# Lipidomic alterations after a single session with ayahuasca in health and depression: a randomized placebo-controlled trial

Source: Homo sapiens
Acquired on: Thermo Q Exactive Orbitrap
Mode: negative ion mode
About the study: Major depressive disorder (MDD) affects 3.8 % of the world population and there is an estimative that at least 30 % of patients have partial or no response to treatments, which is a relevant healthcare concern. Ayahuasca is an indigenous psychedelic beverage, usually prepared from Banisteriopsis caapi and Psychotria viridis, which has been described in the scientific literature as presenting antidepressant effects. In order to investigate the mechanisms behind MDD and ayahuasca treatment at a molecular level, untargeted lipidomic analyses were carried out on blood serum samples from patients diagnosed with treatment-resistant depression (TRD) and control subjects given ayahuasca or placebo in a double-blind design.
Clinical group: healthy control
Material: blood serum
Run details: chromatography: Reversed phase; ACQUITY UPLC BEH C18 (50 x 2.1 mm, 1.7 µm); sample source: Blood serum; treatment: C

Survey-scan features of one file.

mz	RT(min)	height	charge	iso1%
531.284	11.04	2.9e5	-	-
746.513	11.04	2.9e5	-	-
216.920	11.04	2.3e5	-	-
140.972	11.04	2.1e5	-	-
363.203	11.05	3.1e5	-	-
461.240	11.05	2.1e5	-	-
389.290	11.05	1.8e5	-	-
173.118	11.06	2.1e5	-	-
877.531	11.07	3.8e5	-	-
394.977	11.07	3.4e5	-	-
199.053	11.07	2.4e5	-	-
914.559	11.08	4.0e5	-	-
789.770	11.08	4.0e5	-	-
487.291	11.08	2.5e5	-	-
931.514	11.08	2.4e5	-	-
229.145	11.08	2.3e5	-	-
396.983	11.08	2.0e5	-	-
1004.608	11.10	2.0e5	-	-
717.591	11.11	3.2e5	-	-
226.145	11.11	3.0e5	-	-
1006.583	11.11	3.0e5	-	-
313.130	11.11	2.2e5	-	-
173.004	11.11	2.0e5	-	-
429.250	11.12	2.7e5	-	-
345.192	11.12	2.7e5	-	-
714.509	11.12	2.6e5	-	-
1005.554	11.12	2.4e5	-	-
875.572	11.13	3.5e5	-	-
303.181	11.13	3.0e5	-	-
457.245	11.13	2.9e5	-	-
517.301	11.13	2.6e5	-	-
433.244	11.13	2.5e5	-	-
287.150	11.13	2.5e5	-	-
915.558	11.13	2.4e5	-	-
879.530	11.13	2.0e5	-	-
401.182	11.14	2.6e5	-	-
408.190	11.14	2.3e5	-	-
951.563	11.14	2.2e5	-	-
264.161	11.14	2.2e5	-	-
869.610	11.14	2.0e5	-	-
216.918	11.14	1.9e5	-	-
285.135	11.14	1.9e5	-	-
140.973	11.14	1.8e5	-	-
1042.530	11.16	4.0e5	1	65
144.111	11.16	2.7e5	-	-
329.233	11.16	2.0e5	-	-
881.622	11.18	4.1e5	1	74
419.228	11.18	2.6e5	-	-
319.176	11.18	2.5e5	-	-
271.192	11.18	2.2e5	-	-
1064.578	11.18	1.9e5	-	-
102.851	11.18	1.7e5	-	-
227.092	11.20	3.0e5	-	-
977.922	11.20	2.3e5	-	-
962.555	11.22	4.0e5	1	90
925.577	11.22	3.6e5	1	79
479.484	11.22	3.1e5	-	-
702.597	11.22	2.8e5	-	-
248.080	11.22	2.6e5	-	-
418.967	11.22	2.3e5	-	-
155.108	11.22	2.1e5	-	-
592.613	11.23	3.2e5	-	-
153.092	11.23	2.6e5	-	-
748.584	11.23	2.6e5	-	-
338.240	11.23	2.4e5	-	-
718.591	11.23	2.2e5	-	-
199.134	11.23	1.9e5	-	-
347.208	11.23	1.8e5	-	-
1076.593	11.24	2.6e5	-	-
487.291	11.24	2.4e5	-	-
385.187	11.24	1.9e5	-	-
871.592	11.25	3.5e5	1	59
302.999	11.25	3.2e5	-	-
101.061	11.25	2.4e5	-	-
141.011	11.26	3.5e5	-	-
850.633	11.26	2.8e5	-	-
643.555	11.26	2.5e5	-	-
988.571	11.26	2.2e5	-	-
204.000	11.26	1.8e5	-	-
139.076	11.26	1.7e5	-	-
747.582	11.27	3.8e5	-	-
280.979	11.27	3.0e5	-	-
237.993	11.27	2.2e5	-	-
980.605	11.29	3.9e5	1	59
898.612	11.29	3.2e5	1	83
475.175	11.29	2.9e5	-	-
198.976	11.29	2.9e5	-	-
549.525	11.29	2.7e5	-	-
287.187	11.29	2.3e5	-	-
494.503	11.29	2.1e5	-	-
313.174	11.29	1.5e5	-	-
473.239	11.30	3.1e5	-	-
517.302	11.30	2.6e5	-	-
355.011	11.30	2.5e5	-	-
387.239	11.30	2.3e5	-	-
523.256	11.30	2.2e5	-	-
125.995	11.30	1.9e5	-	-
325.168	11.30	1.5e5	-	-
849.631	11.31	4.1e5	-	-
217.013	11.31	4.0e5	-	-
842.592	11.31	3.4e5	-	-
1111.569	11.31	3.1e5	-	-
150.002	11.31	2.5e5	-	-
319.140	11.31	2.1e5	-	-
489.191	11.31	2.1e5	-	-
999.862	11.31	2.0e5	-	-
388.030	11.31	2.0e5	-	-
748.529	11.32	3.6e5	-	-
443.228	11.32	1.9e5	-	-
775.539	11.33	3.5e5	-	-
362.982	11.33	3.2e5	-	-
469.029	11.33	3.2e5	-	-
756.568	11.33	2.7e5	-	-
399.239	11.33	2.4e5	-	-
187.010	11.35	2.6e5	-	-
401.255	11.35	2.3e5	-	-
379.197	11.35	2.2e5	-	-
634.659	11.36	3.2e5	-	-
279.918	11.36	2.8e5	-	-
844.857	11.36	2.7e5	-	-
627.018	11.36	1.8e5	-	-
125.097	11.37	2.3e5	-	-
519.149	11.37	2.2e5	-	-
355.176	11.37	2.2e5	-	-
432.951	11.37	2.0e5	-	-
516.935	11.37	1.9e5	-	-
669.296	11.39	2.6e5	-	-
194.989	11.39	2.5e5	-	-
848.655	11.39	2.2e5	-	-
663.320	11.39	1.8e5	-	-
327.218	11.39	1.7e5	-	-
409.405	11.39	1.7e5	-	-
473.279	11.41	3.0e5	-	-
676.706	11.41	2.4e5	-	-
465.987	11.41	2.2e5	-	-
139.076	11.41	1.9e5	-	-
577.593	11.41	1.5e5	-	-
675.702	11.42	3.2e5	-	-
311.259	11.42	3.2e5	-	-
521.530	11.42	3.0e5	-	-
531.317	11.42	2.3e5	-	-
389.077	11.42	2.0e5	-	-
469.158	11.42	1.9e5	-	-
216.989	11.42	1.9e5	-	-
501.307	11.42	1.8e5	-	-
309.111	11.42	1.8e5	-	-
453.395	11.42	1.8e5	-	-
217.013	11.43	3.9e5	-	-
866.592	11.43	2.6e5	-	-
357.156	11.43	2.1e5	-	-
592.280	11.43	1.8e5	-	-
358.962	11.44	3.1e5	-	-
411.179	11.44	2.1e5	-	-
193.962	11.44	2.0e5	-	-
540.348	11.44	1.9e5	-	-
275.114	11.44	1.7e5	-	-
352.213	11.44	1.3e5	-	-
885.900	11.45	2.4e5	-	-
135.045	11.47	2.7e5	-	-
267.124	11.47	2.2e5	-	-
509.353	11.47	2.0e5	-	-
380.157	11.47	2.0e5	-	-
377.182	11.47	1.5e5	-	-
287.045	11.48	2.4e5	-	-
306.027	11.48	2.3e5	-	-
491.248	11.48	2.1e5	-	-
703.734	11.49	3.6e5	1	50
320.110	11.49	2.0e5	-	-
313.275	11.49	1.9e5	-	-
448.997	11.49	1.7e5	-	-
140.972	11.49	1.7e5	-	-
202.997	11.50	2.7e5	-	-
718.752	11.50	2.3e5	-	-
313.175	11.50	2.2e5	-	-
357.228	11.50	2.2e5	-	-
351.252	11.50	2.1e5	-	-
445.208	11.50	2.0e5	-	-
257.239	11.50	1.8e5	-	-
485.308	11.52	2.4e5	-	-
271.155	11.52	2.4e5	-	-
687.363	11.52	2.3e5	-	-
209.067	11.52	2.1e5	-	-
165.067	11.52	1.7e5	-	-
217.014	11.53	3.9e5	-	-
519.149	11.53	2.2e5	-	-
670.574	11.53	2.1e5	-	-
467.205	11.53	1.8e5	-	-
396.146	11.53	1.7e5	-	-
717.749	11.54	3.8e5	-	-
459.224	11.54	2.3e5	-	-
483.173	11.54	1.8e5	-	-
203.093	11.54	1.8e5	-	-
563.577	11.54	1.8e5	-	-
847.652	11.55	3.0e5	-	-
531.283	11.55	2.7e5	-	-
447.271	11.55	2.5e5	-	-
341.161	11.55	2.2e5	-	-
387.275	11.55	1.9e5	-	-
141.061	11.55	1.5e5	-	-
170.911	11.56	2.1e5	-	-
